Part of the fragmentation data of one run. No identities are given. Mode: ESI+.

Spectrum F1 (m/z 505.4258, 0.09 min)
505.4232/292
144.1882/23
102.1281/38
59.0614/1000

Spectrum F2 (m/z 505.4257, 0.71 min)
505.4273/296
484.7551/26
117.9736/21
102.1282/48
91.9334/24
80.9488/31
59.0614/1000

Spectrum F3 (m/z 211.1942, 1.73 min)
185.0827/39
184.0797/449
168.0772/163
156.0849/31
152.0710/29
102.1285/34
100.0221/20
89.1161/36
88.1129/1000
83.0612/43
56.0504/39

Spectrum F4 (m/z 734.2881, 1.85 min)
671.2329/152
670.2339/614
584.2265/201
583.2244/1000
580.2316/200
552.1974/174
551.1968/610
493.2213/334
492.2145/512
342.0904/148
297.1232/149
295.1084/221
253.0977/201
59.0615/216

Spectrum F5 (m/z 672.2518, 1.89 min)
641.2256/86
640.2253/226
583.2529/250
582.2491/1000
581.2416/175
523.2351/183
509.2195/116
479.2472/89
465.2306/99
450.2062/97
299.1407/79
297.1242/161
284.1168/88
59.0613/108

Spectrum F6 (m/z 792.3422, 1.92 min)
702.2614/148
670.2319/412
584.2272/262
583.2241/1000
580.2314/174
551.1971/381
493.2213/281
492.2134/521
384.1025/97
295.1074/98
253.0990/89
91.9344/83
91.9284/92
59.0612/255

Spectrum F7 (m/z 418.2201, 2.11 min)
136.0843/30
135.0809/37
121.0927/191
120.0894/697
119.0861/1000
107.0862/28
91.0550/33

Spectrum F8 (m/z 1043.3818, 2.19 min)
550.2043/109
549.2009/790
518.1782/141
517.1747/1000
249.0505/25
189.0319/22
127.0161/48

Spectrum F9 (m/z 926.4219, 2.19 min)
496.1962/127
495.1926/1000
439.1297/265
415.2130/144
369.1838/86
313.1213/81
195.0425/333
189.0319/42
181.0267/103
165.0318/45
135.0810/110
127.0161/36
119.0862/354
83.0501/155

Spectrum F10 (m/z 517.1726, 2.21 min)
517.1746/1000
195.0426/31
119.0862/21
103.1318/60
102.1285/828
60.0818/41

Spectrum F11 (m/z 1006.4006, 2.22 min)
496.1970/125
495.1926/1000
439.1299/248
369.1839/90
313.1214/72
227.0477/28
195.0425/409
189.0320/49
181.0265/114
165.0316/52
127.0163/40
113.0003/35
91.9333/28
83.0500/160

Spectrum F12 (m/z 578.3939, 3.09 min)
521.3461/50
520.3420/204
185.0779/30
184.0740/1000
125.0005/54
104.1077/30
86.0973/129
60.0818/26
59.0614/40

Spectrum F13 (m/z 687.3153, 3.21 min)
629.2664/33
432.0890/31
431.0885/111
361.0261/90
360.0305/30
225.0438/42
184.0741/78
167.0559/94
104.1079/44
91.0583/250
88.1129/28
73.0478/135
73.0294/34
59.0614/1000

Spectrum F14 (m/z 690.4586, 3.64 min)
260.1733/105
259.1700/1000
203.1074/161
188.0840/24
59.0614/21
57.0709/27

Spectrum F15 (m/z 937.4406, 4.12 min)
660.2897/157
659.2898/1000
533.6580/24
439.9047/24
329.9844/21
302.1447/126
301.1424/787
269.7021/21
191.8656/23
104.1077/27
91.9339/55
91.9279/48

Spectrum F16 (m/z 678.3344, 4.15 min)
638.3104/243
637.3069/1000
582.2481/146
581.2443/734
526.1855/81
525.1819/468
469.1195/123
393.0872/287
337.0243/577
239.0472/94
227.0473/43
147.1172/267
83.0500/284
57.0709/163

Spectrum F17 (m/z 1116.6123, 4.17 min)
937.6645/39
659.2871/107
481.3145/117
480.3723/35
480.3102/1000
462.2969/250
419.2567/38
340.2942/143
339.2907/757
308.2955/58
95.0861/40
91.9318/94
83.0864/53
81.0707/42

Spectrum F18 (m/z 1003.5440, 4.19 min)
660.2943/220
659.2897/1000
367.2474/172
184.0739/29
91.9300/21

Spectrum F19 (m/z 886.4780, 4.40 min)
692.3156/21
691.3115/88
669.3338/126
365.3448/20
219.1578/123
218.1547/1000
218.1333/26
216.1392/28
202.1231/24
184.0744/107
148.0764/22
91.9324/66

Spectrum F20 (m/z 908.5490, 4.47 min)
611.2800/45
555.2210/95
499.1597/24
465.2649/24
389.1596/28
365.1394/23
296.7666/23
260.1735/102
259.1700/1000
219.1019/51
203.1066/210
129.1298/21
91.9308/191

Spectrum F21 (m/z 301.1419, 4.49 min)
301.1425/1000
164.9208/15
107.1111/10
106.0657/60
102.0917/45
93.0583/10
91.9293/29

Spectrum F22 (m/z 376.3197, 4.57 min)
376.3200/1000
341.3073/47
292.8310/39
258.0437/43
138.8841/35
95.0860/42
91.9333/74
91.9281/50
90.9770/44
89.0601/47
67.0549/29
59.0612/40
57.0707/35

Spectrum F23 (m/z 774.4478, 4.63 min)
774.4459/49
702.3636/33
701.3601/115
402.2178/22
401.2091/120
245.0952/51
241.0633/65
189.0319/144
83.0499/44
75.1008/26
74.0974/1000
73.0769/46

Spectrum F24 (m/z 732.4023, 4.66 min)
702.3601/221
701.3592/614
402.2137/35
401.2101/666
245.0944/492
242.0666/25
241.0627/374
189.0319/1000
91.9286/103
83.0499/322
71.0500/48
59.0613/31
57.0707/50
55.0551/22

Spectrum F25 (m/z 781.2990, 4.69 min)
724.3389/282
723.3408/1000
243.1177/49
189.0316/166
184.0744/181
127.9772/52
91.9309/98
85.8922/38
73.0293/95

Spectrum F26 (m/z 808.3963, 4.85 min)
184.0743/115
140.0687/1000
91.9321/158
74.0972/66
59.0614/21

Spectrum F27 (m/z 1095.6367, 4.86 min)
693.3229/22
692.3188/171
691.3150/459
428.3096/151
427.3634/27
427.3045/1000
426.2186/31
425.2176/24
184.0743/128
91.9293/23
86.0970/21

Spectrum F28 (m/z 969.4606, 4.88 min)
785.4205/23
692.3171/222
691.3154/1000
659.8416/23
184.0743/153
181.0276/25
104.1076/21
91.9316/61
86.0973/27

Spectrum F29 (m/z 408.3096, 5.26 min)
406.2949/92
266.1734/256
251.1818/113
250.1785/925
236.1627/192
221.1756/448
206.1521/107
178.1209/130
164.1053/123
150.0896/127
136.0738/98
108.0426/84
94.0271/383
81.0194/1000

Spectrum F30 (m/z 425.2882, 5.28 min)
425.2887/1000
388.3220/14
313.2757/34
89.1163/56
88.1129/570
59.0613/14

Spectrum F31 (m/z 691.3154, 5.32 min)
691.3196/1000
658.0336/59
595.2798/54
587.3278/53
573.4830/58
497.2197/58
474.8811/53
453.2995/78
243.0824/62
184.0741/119
91.9343/204
91.9279/306
59.0613/63

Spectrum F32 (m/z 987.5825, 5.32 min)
987.5855/406
932.5070/32
931.5132/130
914.5154/405
913.5090/1000
912.5013/69
885.5082/168
875.4449/33
874.4410/115
873.4443/35
219.1749/42
184.0744/292
91.9332/123
86.0969/37

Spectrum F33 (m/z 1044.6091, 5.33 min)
714.5170/270
713.5108/389
659.2899/160
637.3061/250
408.3084/193
266.1737/216
250.1785/455
221.1759/266
184.0742/1000
125.0002/84
91.9338/134
91.9280/88
86.0972/216
81.0193/199

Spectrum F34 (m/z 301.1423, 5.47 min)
301.1423/1000
286.7185/8
245.0775/10
189.0327/9
164.9214/13
106.0660/80
102.0917/19
93.0579/9

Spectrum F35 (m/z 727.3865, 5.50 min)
727.3848/146
376.8326/23
193.1614/22
91.9340/40
91.9285/44
59.0614/1000

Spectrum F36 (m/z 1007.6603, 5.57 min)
1007.6556/58
986.6281/46
618.6614/42
444.7619/42
185.0777/47
184.0742/1000
125.0005/72
118.8992/39
113.0703/42
91.9310/219
86.0974/334
73.9851/33

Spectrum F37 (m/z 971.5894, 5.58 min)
971.5886/1000
719.4123/36
693.4031/61
529.2784/66
443.2458/28
385.1993/32
369.2040/34
301.1801/30
259.1713/21
219.1756/42
184.0740/221
107.9567/38
107.9485/20
86.0973/62

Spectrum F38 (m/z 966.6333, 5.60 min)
260.1733/104
259.1699/1000
203.1073/200
188.0838/41
184.0739/23

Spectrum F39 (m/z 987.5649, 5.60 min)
987.5645/1000
913.5109/29
711.3505/14
655.8298/16
516.7454/12
366.3068/12
349.6805/12
271.7627/14
184.0741/252
125.0006/46
109.8424/13
91.9337/31
91.9279/26
86.0973/68

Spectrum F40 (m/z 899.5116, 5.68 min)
899.5041/320
505.4699/47
492.3468/56
377.6587/47
185.0780/51
184.0740/1000
170.1223/56
141.0256/44
125.0007/67
91.9295/57
86.0973/101
78.9685/39

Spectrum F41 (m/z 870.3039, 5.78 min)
870.2950/195
500.4822/60
491.1667/55
238.0364/55
224.7665/53
184.0736/395
178.0326/1000
150.0381/63
91.9307/369
86.0972/70
73.0292/48

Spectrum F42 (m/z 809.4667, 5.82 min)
809.4601/257
629.2699/67
404.4424/73
344.7425/57
258.7298/64
243.7547/58
184.0737/392
93.9723/51
91.9306/67
65.9170/52
59.0614/1000

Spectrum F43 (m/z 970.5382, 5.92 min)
970.5261/150
185.0774/36
184.0741/1000
125.0008/130
91.9330/83
91.9270/30
86.0974/235

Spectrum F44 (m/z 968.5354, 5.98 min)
968.5433/186
785.0318/24
468.8847/21
359.3989/22
258.8276/22
185.0782/22
184.0741/1000
125.0002/170
98.9847/24
86.0973/230

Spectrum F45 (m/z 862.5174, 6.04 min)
862.5124/129
185.0777/26
184.0741/1000
125.0010/120
91.9324/24
86.0973/224
60.0816/22

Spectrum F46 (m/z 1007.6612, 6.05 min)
933.5781/85
481.5651/53
315.7618/53
303.7582/53
219.1017/71
188.9898/49
184.0739/1000
163.0387/66
155.0749/50
125.0001/64
91.9311/257
86.0972/101

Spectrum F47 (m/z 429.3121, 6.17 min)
429.3129/249
393.3441/30
392.3417/196
391.3386/665
390.3353/1000
377.3228/44
376.3204/71
297.2802/28
174.1493/73
156.1388/26
98.0975/31
91.9301/23
59.0614/28

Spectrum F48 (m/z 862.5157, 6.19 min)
862.5123/112
363.4465/21
184.0740/1000
125.0004/109
91.9306/156
86.0974/162

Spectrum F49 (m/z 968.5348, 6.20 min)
968.5349/252
409.8699/21
259.1689/77
184.0741/1000
125.0003/94
104.1078/30
91.9300/93
86.0972/184

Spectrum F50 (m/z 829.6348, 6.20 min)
427.3155/57
426.3117/847
391.3383/184
390.3351/1000
376.3185/58
296.2505/49
263.7236/56
184.0742/278
161.0571/42
137.0267/41
95.9663/43
91.9296/360

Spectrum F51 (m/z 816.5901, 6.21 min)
665.1694/66
427.3130/81
426.3126/784
391.3382/135
390.3349/1000
369.6730/60
362.4286/56
184.0740/251
91.9288/233

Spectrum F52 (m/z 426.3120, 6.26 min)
426.3123/349
391.3390/196
390.3356/1000
376.3208/68
88.1130/26

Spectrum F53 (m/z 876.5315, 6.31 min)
876.5281/137
694.3554/36
564.7528/38
491.8416/34
299.8600/40
197.0567/28
185.2293/31
185.0774/36
184.0741/1000
139.8452/30
135.8689/30
125.0003/121
91.9305/269
86.0972/149

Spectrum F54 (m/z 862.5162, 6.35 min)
862.5144/109
185.0771/28
184.0741/1000
125.0005/96
91.9296/28
86.0973/157
60.0818/32

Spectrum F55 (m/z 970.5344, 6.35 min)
970.5351/155
185.0779/57
184.0740/1000
125.0005/153
91.9296/29
86.0973/203

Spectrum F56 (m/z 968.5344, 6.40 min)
968.5393/177
259.1707/31
184.0741/1000
125.0004/115
86.0974/198

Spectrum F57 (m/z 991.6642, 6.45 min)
991.6670/49
669.4206/38
434.0974/34
414.8558/35
245.2469/40
240.0111/36
185.0782/40
184.0740/1000
125.0006/166
91.9315/343
86.0975/263
76.9734/28

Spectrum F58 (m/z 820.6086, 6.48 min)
802.5944/59
784.5933/21
184.0742/1000
125.0001/83
104.1074/25
91.9304/115
86.0975/146
60.0815/20

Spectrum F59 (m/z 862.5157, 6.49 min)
862.5129/146
184.0741/1000
125.0006/96
91.9290/40
86.0973/182
60.0818/39

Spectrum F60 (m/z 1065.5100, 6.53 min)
1065.5094/131
184.0741/274
132.9056/1000
125.0008/51
91.9289/41
86.0972/70

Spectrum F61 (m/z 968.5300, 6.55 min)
968.5330/179
259.1694/42
185.0774/42
184.0741/1000
125.0004/130
104.1076/21
86.0973/215
71.0738/20

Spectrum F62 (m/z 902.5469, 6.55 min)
902.5388/104
185.0773/34
184.0740/1000
125.0003/129
91.9341/39
91.9279/32
86.0973/225

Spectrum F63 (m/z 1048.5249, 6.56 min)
1048.5238/183
185.0778/47
184.0741/1000
125.0004/158
116.0822/34
98.9849/25
91.9288/20
86.0973/248

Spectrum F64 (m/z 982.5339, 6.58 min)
982.5345/65
946.5468/44
915.5203/23
914.5266/47
913.5344/25
259.1702/55
185.0780/61
184.0741/1000
125.0003/144
86.0973/228
71.0739/21

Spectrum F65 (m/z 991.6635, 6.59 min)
933.4365/34
735.5009/30
724.8217/26
700.5201/129
699.5172/302
427.3094/23
185.0777/42
184.0741/1000
168.2129/20
146.9824/117
125.0004/126
91.9338/130
91.9277/70
86.0974/367

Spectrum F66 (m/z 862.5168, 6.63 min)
862.5156/116
185.0775/28
184.0741/1000
125.0004/88
86.0973/149
60.0818/25

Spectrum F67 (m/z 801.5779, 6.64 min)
755.5670/51
681.5317/39
663.5321/54
444.2718/77
443.2692/493
415.2744/84
397.2648/79
360.2500/28
359.2479/301
342.2403/126
341.2375/1000
324.2307/28
323.2266/276
184.0741/46

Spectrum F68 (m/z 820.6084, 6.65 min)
803.5900/28
803.4100/23
802.5967/104
784.5810/44
185.0774/36
184.0741/1000
125.0004/91
104.1078/27
91.9334/33
86.0973/169
83.0499/40
60.0816/37

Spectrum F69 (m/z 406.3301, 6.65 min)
406.3307/150
366.3286/188
365.3250/1000
364.3245/36
360.3249/51
99.0636/97
81.0522/22

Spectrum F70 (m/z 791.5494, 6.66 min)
791.5471/43
755.5717/99
681.5342/74
663.5254/75
433.2407/84
415.2744/139
397.2628/91
359.2481/273
342.2408/131
341.2375/1000
323.2263/296
184.0741/390
86.0973/73
56.9657/36

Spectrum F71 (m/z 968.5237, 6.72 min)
968.5276/121
932.5289/31
198.0901/24
185.0776/48
184.0741/1000
125.0004/122
91.9333/31
86.0973/250
71.0738/24

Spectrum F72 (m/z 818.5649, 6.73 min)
461.2664/147
460.2591/661
459.2882/40
458.2905/46
360.2508/46
359.2472/316
342.2405/236
341.2373/1000
341.1960/46
324.2303/44
323.2248/231
184.0738/292
149.0128/42
86.0972/86

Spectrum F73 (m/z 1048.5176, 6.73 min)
1048.5223/191
185.0773/50
184.0740/1000
125.0004/165
104.1078/24
98.9847/34
91.9285/21
86.0973/185

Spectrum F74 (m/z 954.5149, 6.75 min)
954.5109/151
185.0771/47
184.0741/1000
125.0005/122
104.1076/28
91.9292/22
86.0973/254
71.0739/35

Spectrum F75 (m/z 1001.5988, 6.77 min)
644.2971/223
643.2944/1000
381.3003/40
260.1728/49
259.1700/343
203.1075/65
185.0774/25
184.0740/452
125.0005/67
86.0973/108

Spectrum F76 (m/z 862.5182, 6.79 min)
862.5229/153
803.4603/26
643.4934/80
185.0775/25
184.0741/1000
146.9820/31
125.0003/105
91.9331/38
86.0973/213
60.0816/39

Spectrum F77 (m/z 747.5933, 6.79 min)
747.5956/1000
701.5013/118
667.2200/35
467.4885/27
186.1026/30
184.0885/26
184.0742/180
150.0151/27
135.9592/23
91.9298/135
83.0669/40

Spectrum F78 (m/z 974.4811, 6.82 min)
974.4822/159
185.0771/70
184.0741/1000
125.0006/118
91.9301/58
86.0973/231

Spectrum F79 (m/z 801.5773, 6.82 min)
590.7754/33
444.2725/42
443.2700/405
397.2654/52
359.2482/228
342.2399/121
341.2375/1000
335.6813/31
323.2274/221
184.0743/229
132.1390/32
91.9308/38
86.0973/37
59.0612/164

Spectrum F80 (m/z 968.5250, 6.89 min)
968.5161/111
932.5398/27
710.4446/22
464.4941/20
184.0741/1000
125.0007/156
86.0973/190

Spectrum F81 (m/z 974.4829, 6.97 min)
974.4874/112
185.0771/49
184.0741/1000
125.0004/125
91.9304/82
86.0973/237

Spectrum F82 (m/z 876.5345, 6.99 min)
876.5255/102
184.0739/1000
125.0004/108
91.9336/63
91.9274/30
86.0973/178

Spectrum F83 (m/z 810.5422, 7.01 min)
774.5659/32
756.5506/29
524.9111/23
460.6717/25
185.0773/30
184.0740/1000
125.0006/105
86.0973/171
60.0818/25

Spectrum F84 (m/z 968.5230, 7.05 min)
968.5108/96
185.0776/23
184.0741/1000
125.0004/118
104.1075/23
91.9297/22
86.0974/225

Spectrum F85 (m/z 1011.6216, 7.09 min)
1011.6233/1000
488.6801/36
298.0764/35
290.9497/30
219.1750/377
210.9047/36
203.1437/41
184.0738/498
125.0006/49
91.9330/256
91.9267/66
86.0970/155
76.0115/26
70.9661/29

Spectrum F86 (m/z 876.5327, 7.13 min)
876.5281/117
185.0772/30
184.0740/1000
125.0003/94
91.9310/21
86.0973/153

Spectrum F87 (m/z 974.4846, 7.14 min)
974.4783/207
185.0776/23
184.0740/1000
125.0006/127
86.0974/239

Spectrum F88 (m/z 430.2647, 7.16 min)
430.2635/402
394.2863/83
375.8257/29
359.3115/259
358.3092/1000
226.9523/31
184.0740/24
91.9338/74
91.9278/74
90.9772/113
85.0656/107
64.0167/21
59.0613/132

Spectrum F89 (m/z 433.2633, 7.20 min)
433.2634/145
396.2847/30
360.3150/92
359.3122/491
358.3094/1000
341.3067/27
311.2957/155
149.0238/31
119.0864/25
89.0605/39
85.1021/41
71.0864/36
59.0613/135
57.0709/24

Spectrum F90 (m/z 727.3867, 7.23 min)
727.3864/155
210.0015/27
206.1611/29
91.9325/137
91.9272/32
59.0614/1000

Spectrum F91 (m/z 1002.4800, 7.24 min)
1002.4736/261
784.1571/31
486.0034/35
198.0897/52
185.0779/53
184.0741/1000
181.9314/26
153.9168/31
140.1562/26
125.0005/161
98.9850/29
91.9330/214
86.0973/356
71.0737/53

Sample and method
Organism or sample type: Homo sapiens
Acquired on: Q-Exactive
Preparation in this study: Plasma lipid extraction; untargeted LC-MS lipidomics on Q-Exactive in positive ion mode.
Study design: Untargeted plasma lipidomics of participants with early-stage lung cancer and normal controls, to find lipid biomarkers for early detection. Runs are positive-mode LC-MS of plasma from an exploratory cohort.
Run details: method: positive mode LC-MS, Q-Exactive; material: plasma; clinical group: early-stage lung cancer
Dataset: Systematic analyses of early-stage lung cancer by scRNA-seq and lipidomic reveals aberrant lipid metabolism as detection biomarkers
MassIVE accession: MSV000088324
